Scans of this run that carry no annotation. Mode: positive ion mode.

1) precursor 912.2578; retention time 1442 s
mz        Abund
149.0452  925
221.0846  883
223.0805  607
225.0447  560
283.0465  553
343.0157  1000
357.0675  936
358.0656  735
361.0253  636
897.1824  653

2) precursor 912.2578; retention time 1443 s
mz        Abund
343.0429  294
357.0737  488
358.0727  368
359.0924  318
429.0834  195
430.0930  419
431.0862  1000
432.0895  768
433.0881  822
434.0607  308

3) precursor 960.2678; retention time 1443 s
mz        Abund
309.1534  45
617.7542  47
824.6548  52
874.4796  74
878.5287  52
900.6655  51
925.6321  573
941.7210  152
942.9224  171
943.6953  1000

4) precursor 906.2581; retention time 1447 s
mz        Abund
149.0447  437
221.0843  708
225.0427  380
281.0510  460
285.0094  271
299.0613  346
341.0175  769
355.0697  1000
359.0285  651
429.0885  315

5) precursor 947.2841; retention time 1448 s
mz        Abund
339.0805  224
645.4611  198
792.0747  288
887.9136  254
889.6090  255
911.5237  502
925.2039  238
928.7394  1000
929.7520  312
930.5950  244

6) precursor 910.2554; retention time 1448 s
mz        Abund
149.0449  674
221.0843  994
283.0468  473
341.0196  553
342.0181  594
343.0155  760
355.0696  672
356.0692  487
357.0681  1000
361.0240  489

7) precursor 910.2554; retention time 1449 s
mz        Abund
341.0350  186
343.0129  257
355.1015  182
357.0063  438
429.0697  216
430.0298  442
430.9957  1000
432.0120  313
433.0889  268
892.9656  169

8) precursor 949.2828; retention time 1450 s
mz        Abund
487.2354  293
635.6150  309
765.9176  621
820.4980  463
889.7374  484
890.8387  1000
910.6347  479
913.8785  244
931.5610  808
932.6069  617

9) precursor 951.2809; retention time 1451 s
mz        Abund
634.9948  455
639.4672  522
832.5919  327
839.1869  319
891.0386  744
911.1821  321
920.5010  330
922.8243  638
933.0418  382
933.7639  1000

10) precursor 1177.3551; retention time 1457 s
mz        Abund
229.2053  52
237.0794  1000
238.0791  380
239.0766  186
453.0494  61
554.4377  58
690.9203  63
947.0460  52
988.6829  70
1118.6467 53

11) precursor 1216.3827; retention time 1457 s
mz        Abund
269.9941  243
527.0148  138
795.7898  101
897.3983  298
1049.2104 368
1080.9667 74
1157.0135 435
1184.8929 102
1187.8928 297
1199.5521 1000

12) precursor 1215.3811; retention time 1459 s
mz        Abund
584.0109  155
837.9805  315
881.0717  508
883.2570  213
906.8509  156
1080.8807 147
1117.1168 155
1178.0076 245
1191.2695 228
1197.6102 1000

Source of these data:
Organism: Homo sapiens
MS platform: LTQ Velos ETD
Run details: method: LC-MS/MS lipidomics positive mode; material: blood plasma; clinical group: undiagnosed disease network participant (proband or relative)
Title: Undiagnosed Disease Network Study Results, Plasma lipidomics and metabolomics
